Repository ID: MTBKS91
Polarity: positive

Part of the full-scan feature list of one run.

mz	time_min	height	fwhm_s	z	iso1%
148.061	0.88	7.3e5	3	-	-
296.066	0.88	6.4e5	7	1	4
219.027	0.90	4.1e7	8	1	7
203.053	0.90	7.3e6	8	1	5
104.107	0.90	5.8e6	15	1	8
249.037	0.90	3.5e6	7	1	6
185.032	0.90	2.7e6	5	1	3
201.016	0.90	1.6e6	8	1	4
282.087	0.90	7.8e5	6	2	20
279.048	0.90	6.1e5	7	1	4
233.063	0.90	3.8e5	6	-	-
353.085	0.90	3.4e5	7	-	-
138.055	0.92	8.6e6	5	1	7
130.050	0.92	1.6e6	3	-	-
399.145	0.92	6.6e5	6	1	12
282.049	0.92	6.4e5	5	-	-
323.074	0.92	6.0e5	7	1	7
175.119	0.92	4.8e5	8	-	-
381.080	0.94	2.7e7	11	1	14
138.055	0.94	9.1e6	10	1	6
148.061	0.94	3.5e6	3	-	-
286.092	0.94	5.2e5	8	-	-
391.111	0.94	3.8e5	7	-	-
147.077	0.96	8.3e6	11	1	4
351.069	0.96	2.6e6	11	1	9
365.106	0.96	2.2e6	14	1	10
543.133	0.96	2.0e6	11	1	12
325.113	0.96	1.5e6	8	1	10
268.946	0.96	1.1e6	11	1	4
116.071	0.96	8.8e5	10	-	-
244.093	0.96	8.5e5	8	-	-
346.047	0.96	8.3e5	9	1	5
391.075	0.96	6.6e5	7	-	-
611.062	0.96	4.4e5	9	1	15
342.140	0.96	3.9e5	7	1	13
289.092	0.96	3.5e5	8	1	8
124.039	0.96	3.1e5	14	-	-
361.053	0.98	2.4e6	10	1	8
268.104	0.98	2.4e6	9	1	7
112.051	0.98	5.8e5	9	-	-
362.085	0.98	3.5e5	9	1	13
386.026	0.98	3.4e5	11	1	8
136.062	0.98	3.0e5	10	-	-
230.990	1.00	1.3e7	10	1	6
308.091	1.00	4.9e6	11	1	9
148.060	1.00	4.4e6	11	1	4
348.071	1.00	3.2e6	11	1	7
130.050	1.00	2.6e6	9	1	3
215.017	1.00	1.8e6	11	1	4
118.086	1.00	3.7e5	11	-	-
152.057	1.00	3.3e5	10	-	-
145.050	1.02	1.2e6	8	-	-
127.039	1.03	1.3e6	9	-	-
134.045	1.03	3.4e5	14	-	-
391.284	1.05	2.0e6	10	-	-
180.087	1.05	1.5e6	10	-	-
218.103	1.05	5.4e5	11	1	6
395.067	1.07	8.8e5	16	-	-
557.120	1.07	5.5e5	16	-	-
127.039	1.09	1.4e6	5	-	-
145.050	1.09	1.4e6	7	-	-
132.102	1.09	7.4e5	5	-	-
147.076	1.11	3.8e6	15	-	-
138.055	1.11	2.8e6	9	-	-
104.107	1.11	9.3e5	5	-	-
144.066	1.13	5.8e5	16	-	-
226.011	1.16	4.4e5	12	1	4
204.087	1.18	2.7e6	31	-	-
198.097	1.20	1.6e6	20	-	-
144.066	1.20	7.6e5	17	-	-
186.076	1.20	6.3e5	22	1	5
145.050	1.21	1.4e6	7	1	4
148.061	1.21	9.9e5	5	-	-
177.039	1.23	4.8e5	5	1	6
180.087	1.25	1.9e6	19	1	5
127.039	1.26	1.8e6	12	1	4
163.060	1.26	5.3e5	29	1	4
118.086	1.26	3.8e5	5	1	2
397.056	1.26	3.4e5	9	1	9
198.097	1.28	1.8e6	8	1	5
112.050	1.30	3.5e5	3	-	-
193.034	1.31	9.3e5	3	-	-
129.018	1.33	2.9e6	3	1	6
139.003	1.33	1.2e6	3	1	3
112.051	1.33	6.7e5	7	-	-
150.058	1.33	5.8e5	7	1	3
407.031	1.33	4.2e5	14	1	10
308.091	1.35	1.8e7	6	1	12
348.070	1.35	1.1e7	6	1	11
210.061	1.35	8.3e6	7	1	7
230.990	1.35	5.9e6	10	1	6
129.018	1.35	3.6e6	4	1	4
127.039	1.35	1.6e6	3	-	-
244.093	1.35	8.0e5	7	1	7
157.013	1.35	7.9e5	3	1	4
111.008	1.35	5.0e5	7	-	-
215.016	1.36	2.4e6	11	1	4
175.024	1.36	2.0e6	6	1	5
193.034	1.36	1.9e6	6	1	4
210.061	1.38	6.8e6	7	1	8
129.018	1.38	4.3e6	4	1	4
139.003	1.38	1.3e6	6	1	3
362.085	1.38	5.8e5	8	1	9
147.029	1.40	1.8e6	7	1	3
127.039	1.40	1.5e6	3	-	-
198.097	1.40	1.2e6	19	-	-
130.050	1.40	1.1e6	5	1	2
437.973	1.40	6.1e5	16	1	4
127.039	1.41	1.4e6	4	-	-
132.102	1.41	8.3e5	7	-	-
332.134	1.41	4.6e5	7	1	10
615.035	1.41	4.3e5	14	1	14
162.076	1.41	3.6e5	8	1	3
308.022	1.43	4.9e5	12	-	-
364.065	1.43	4.5e5	13	1	7
409.020	1.45	1.5e6	18	1	11
127.039	1.45	1.4e6	4	-	-
129.018	1.46	2.3e6	8	-	-
423.008	1.46	3.7e5	17	1	10
132.102	1.50	1.1e6	20	-	-
175.024	1.50	3.7e5	6	-	-
132.102	1.55	2.8e6	4	1	8
204.087	1.55	1.2e6	23	-	-
132.102	1.58	4.3e6	5	1	0
127.039	1.58	1.2e6	10	-	-
188.055	1.58	9.0e5	5	-	-
305.063	1.58	4.1e5	9	1	8
188.055	1.63	1.0e6	6	1	6
170.045	1.63	3.5e5	8	1	5
226.011	1.63	3.3e5	10	1	4
132.102	1.67	4.6e6	9	1	7
182.081	1.67	4.4e5	7	1	5
132.102	1.74	3.8e6	7	-	-
136.062	1.75	3.9e5	3	-	-
121.065	1.77	3.2e5	7	1	4
127.039	1.81	9.1e5	7	-	-
145.050	1.82	5.3e5	6	-	-
136.062	1.84	1.2e6	3	-	-
136.062	1.89	1.9e6	11	1	5
268.104	1.91	1.1e7	13	1	11
127.039	1.96	8.8e5	10	-	-
152.057	1.96	3.4e5	5	-	-
136.062	2.01	1.2e6	6	-	-
127.039	2.05	8.0e5	9	-	-
152.057	2.06	1.9e6	5	-	-
145.050	2.10	4.2e5	11	-	-
284.099	2.12	2.4e6	10	1	11
152.057	2.13	2.3e6	8	1	5
180.087	2.13	3.1e5	12	-	-
127.039	2.20	7.7e5	15	-	-
452.176	2.25	4.1e5	8	1	16
417.116	2.27	4.8e5	11	1	15
127.039	2.32	6.0e5	7	-	-
270.181	2.32	5.0e5	12	1	12
180.087	2.32	3.2e5	6	-	-
180.087	2.38	3.6e5	7	1	3
160.076	2.40	8.7e5	4	-	-
540.143	2.43	5.5e5	7	1	14
369.323	2.45	1.9e6	15	1	22
120.081	2.45	1.2e6	3	-	-
160.076	2.45	1.2e6	6	1	9
127.039	2.45	5.4e5	7	-	-
185.165	2.45	4.6e5	14	2	19
177.102	2.45	3.3e5	5	1	7
167.089	2.46	3.6e5	3	-	-
120.081	2.48	5.0e6	4	1	6
121.084	2.52	7.3e5	8	1	2
166.086	2.55	1.3e7	6	1	10
120.081	2.55	7.8e6	3	1	9
371.338	2.55	1.0e6	13	1	20
209.128	2.55	3.1e5	8	1	7
120.081	2.57	7.8e6	6	1	0
118.065	2.57	3.6e5	6	1	4
120.081	2.58	7.3e6	4	1	0
103.054	2.58	4.3e5	5	1	8
166.086	2.60	1.2e7	6	1	0
327.312	2.60	4.3e5	21	1	14
120.081	2.62	6.2e6	5	1	0
380.149	2.65	5.9e5	7	1	12
251.139	2.67	4.3e5	8	1	11
531.318	2.75	4.9e5	33	1	27
469.145	2.77	3.6e5	6	1	14
373.354	2.79	1.4e6	8	1	22
187.180	2.79	4.4e5	9	2	22
631.198	2.79	3.8e5	6	1	22
127.039	2.82	4.6e5	6	-	-
404.153	2.89	7.7e5	8	1	14
382.171	2.89	6.4e5	7	1	13
420.127	2.89	6.1e5	7	1	16
220.118	2.89	6.0e5	9	1	7
248.149	2.97	9.0e5	9	1	11
122.096	2.97	4.2e5	4	-	-
244.238	2.99	5.4e5	8	1	11
446.250	3.01	3.6e6	11	1	22
122.096	3.02	5.3e5	7	1	5
105.070	3.02	3.5e5	3	1	5
284.197	3.04	8.7e6	16	1	16
266.186	3.04	6.8e5	15	1	13
127.039	3.07	3.9e5	8	-	-
127.039	3.21	3.9e5	30	-	-
165.669	3.26	6.5e5	4	-	-
148.141	3.27	4.0e5	7	-	-
329.327	3.31	8.7e6	12	1	20
165.167	3.31	4.5e6	4	2	19
156.654	3.31	1.4e6	10	2	17
255.243	3.31	5.5e5	10	1	13
165.167	3.32	4.0e6	10	2	22
156.654	3.32	1.3e6	9	2	19
394.164	3.32	3.6e5	10	1	12
193.134	3.34	4.1e5	8	1	8
148.141	3.34	3.9e5	8	-	-
422.202	3.37	1.4e6	9	1	19
427.157	3.37	7.1e5	10	1	16
252.171	3.37	4.8e5	8	1	11
416.239	3.39	4.7e6	15	1	21
207.102	3.39	9.4e5	9	1	11
531.318	3.41	2.8e6	9	1	32
266.162	3.41	1.6e6	8	2	34
212.095	3.41	6.8e5	10	1	9
205.097	3.42	1.2e6	3	-	-
609.265	3.44	5.6e5	7	1	23
298.097	3.44	4.3e5	8	1	8
188.071	3.47	3.3e6	7	1	12
146.060	3.47	6.2e5	5	1	6
144.081	3.47	3.5e5	6	1	6
254.186	3.49	9.0e6	12	1	14
205.097	3.49	2.7e6	7	1	11
118.065	3.49	4.3e5	4	1	6
265.155	3.52	3.2e5	9	1	9
292.212	3.55	3.0e5	9	1	11
240.171	3.60	2.9e6	8	1	13
314.280	3.64	1.1e6	15	1	17
207.102	3.64	7.1e5	6	-	-
176.159	3.64	4.1e5	3	2	11
177.167	3.67	3.4e5	9	2	21
351.312	3.69	2.8e6	11	1	22
427.158	3.69	1.0e6	9	1	17
443.131	3.69	9.8e5	10	1	17
353.327	3.69	9.5e5	10	1	19
207.102	3.69	8.6e5	5	1	10
176.160	3.69	8.6e5	8	2	19
532.250	3.74	4.7e5	7	1	20
265.144	3.75	1.1e6	7	1	15
258.170	3.75	7.2e5	8	1	12
450.197	3.75	7.2e5	7	1	17
460.215	3.75	4.2e5	6	1	16
476.189	3.75	4.2e5	6	1	14
274.201	3.75	3.3e5	8	1	11
509.370	3.75	3.0e5	7	1	21
483.163	3.75	3.0e5	6	1	14
144.081	3.77	1.0e6	3	-	-
471.126	3.77	3.1e5	6	1	13
161.107	3.79	4.8e5	3	-	-
293.150	3.82	7.7e5	7	1	13
372.213	3.82	3.9e5	7	1	13
144.081	3.84	5.6e6	8	1	9
161.107	3.84	1.4e6	6	1	9
362.145	3.84	3.4e5	7	1	10
145.084	3.86	6.2e5	5	1	2
552.292	3.86	3.1e5	7	1	20
343.343	3.89	4.9e5	7	1	15
265.155	3.91	4.1e5	8	1	11
319.151	3.94	3.6e5	7	1	11
626.265	3.94	3.0e5	6	1	25
344.134	3.96	2.2e6	7	1	16
365.063	3.96	3.5e5	7	1	10
438.233	3.98	1.4e6	9	1	20
276.181	3.98	1.3e6	10	1	12
460.215	3.98	1.2e6	8	1	19
476.189	3.98	1.1e6	8	1	19
430.228	3.99	2.3e6	7	1	19
451.158	3.99	5.6e5	7	1	12
435.184	3.99	5.0e5	7	1	12
316.296	3.99	3.3e5	7	1	11
536.198	3.99	3.1e5	7	1	20
773.214	4.01	1.9e6	7	1	37
209.117	4.01	3.6e5	4	-	-
135.044	4.03	3.7e5	4	-	-
163.039	4.04	6.1e6	4	-	-
323.160	4.06	4.3e5	6	1	13
459.129	4.06	4.1e5	7	1	16
597.181	4.08	1.1e6	7	1	24
561.160	4.08	6.8e5	7	1	27
579.171	4.08	3.4e5	7	1	30
209.117	4.09	3.2e6	10	1	12
411.163	4.09	1.8e6	9	1	16
427.137	4.09	1.5e6	10	1	19
131.086	4.09	5.4e5	8	1	5
191.107	4.09	4.9e5	9	1	6
355.102	4.11	1.4e7	9	1	18
163.039	4.11	1.0e7	10	1	9
406.207	4.11	3.1e6	8	1	20
420.187	4.11	2.7e6	6	1	19
177.167	4.11	2.3e6	3	-	-
210.160	4.11	2.2e6	3	1	14
135.044	4.11	1.5e6	9	1	5
377.084	4.11	1.5e6	9	1	12
393.058	4.11	9.1e5	9	1	14
406.165	4.11	7.7e5	11	1	12
551.124	4.11	7.7e5	8	2	52
441.116	4.11	6.5e5	7	1	14
728.171	4.11	5.0e5	6	2	61
425.142	4.11	3.6e5	7	1	13
1087.251	4.11	3.6e5	6	1	56
177.669	4.12	1.1e6	3	-	-
168.654	4.12	8.5e5	3	-	-
210.160	4.14	2.8e6	5	1	11
531.263	4.14	5.6e5	5	2	54
556.149	4.16	1.3e6	11	-	-
378.244	4.16	6.1e5	6	2	37
129.139	4.16	5.7e5	4	1	6
112.112	4.16	5.0e5	4	1	5
371.254	4.16	4.7e5	11	2	26
168.654	4.17	2.6e6	7	2	19
274.202	4.17	3.4e5	7	1	12
177.167	4.19	1.4e7	10	2	23
203.223	4.19	2.5e6	10	1	9
279.243	4.19	1.0e6	10	1	12
160.141	4.19	7.5e5	5	2	17
129.139	4.19	6.9e5	4	1	5
151.112	4.19	5.4e5	10	1	7
353.328	4.21	2.4e7	12	1	23
168.654	4.21	2.3e6	5	2	22
276.217	4.21	5.9e5	9	1	10
355.342	4.22	4.9e6	11	1	21
178.175	4.22	3.1e6	8	2	22
169.662	4.24	5.6e5	9	2	21
160.141	4.26	6.4e5	9	1	3
757.219	4.27	3.1e5	7	1	29
400.257	4.29	1.1e6	7	2	45
464.213	4.31	6.5e6	8	1	22
227.128	4.31	1.1e6	8	1	10
485.142	4.32	1.7e6	10	1	19
469.168	4.32	7.9e5	8	1	16
400.218	4.36	7.3e5	7	1	13
207.138	4.42	6.6e5	7	1	9
409.183	4.42	3.5e5	7	1	17
425.157	4.44	4.3e5	8	1	15
189.127	4.44	4.2e5	7	1	10
408.223	4.46	5.4e5	8	1	14
429.152	4.46	4.3e5	8	1	15
413.178	4.46	4.0e5	8	1	14
211.133	4.46	3.1e5	7	1	8
620.232	4.47	4.7e5	11	1	24
604.258	4.47	3.9e5	11	1	23
469.132	4.51	7.0e5	7	1	16
464.177	4.51	3.3e5	6	1	14
485.106	4.52	6.4e5	6	1	13
273.076	4.54	4.8e5	7	1	11
614.208	4.54	3.1e5	6	1	23
321.192	4.56	3.7e5	7	1	12
240.160	4.59	2.2e6	9	1	14
434.202	4.62	1.0e6	7	1	19
492.208	4.62	9.6e5	7	1	20
455.132	4.64	8.4e5	8	1	17
232.191	4.64	6.1e5	7	1	8
1228.596	4.66	4.2e6	7	1	65
772.448	4.66	3.3e6	8	1	44
623.315	4.66	1.5e6	8	2	63
610.395	4.66	1.5e6	7	1	37
1229.098	4.66	5.9e5	5	1	32
625.793	4.66	5.5e5	9	2	64
633.779	4.67	4.3e5	9	2	62
357.359	4.69	1.8e6	8	1	21
412.218	4.71	6.9e5	7	1	14
179.183	4.71	4.9e5	8	2	20
433.147	4.71	4.0e5	7	1	11
143.040	4.71	3.1e5	60	1	2
420.223	4.82	6.8e5	12	1	18
258.170	4.86	1.3e6	12	1	13
458.179	4.87	2.3e6	14	1	21
442.205	4.87	1.6e6	13	1	19
272.270	4.87	1.3e6	8	1	15
743.203	4.89	3.5e6	8	1	36
303.050	4.89	3.2e6	6	1	15
611.161	4.89	1.4e6	6	1	29
812.443	4.89	4.3e5	7	1	41
465.103	4.89	3.3e5	6	1	20
1268.592	4.89	3.1e5	7	1	81
394.096	4.92	9.4e5	8	1	16
273.076	4.92	7.2e5	9	1	12
153.018	4.92	4.7e5	8	1	4
511.158	4.94	6.9e5	7	1	16
495.184	4.94	3.9e5	6	1	20
189.127	4.94	3.3e5	8	1	9
1270.606	4.96	7.3e6	6	1	71
814.458	4.96	6.4e6	7	1	47
695.365	4.96	6.0e6	7	1	40
644.320	4.96	3.3e6	8	2	66
652.406	4.96	2.4e6	7	1	37
1271.108	4.96	2.0e6	6	1	36
634.395	4.96	1.2e6	7	1	35
141.180	4.96	4.5e5	6	-	-
646.798	4.96	4.2e5	8	2	73
381.359	4.96	4.0e5	11	1	20
654.784	4.96	3.3e5	9	2	67
141.291	4.96	3.2e5	6	-	-
1258.607	4.98	1.6e6	6	2	148
472.342	4.98	3.3e5	7	1	26
1246.608	4.99	4.2e6	8	1	69
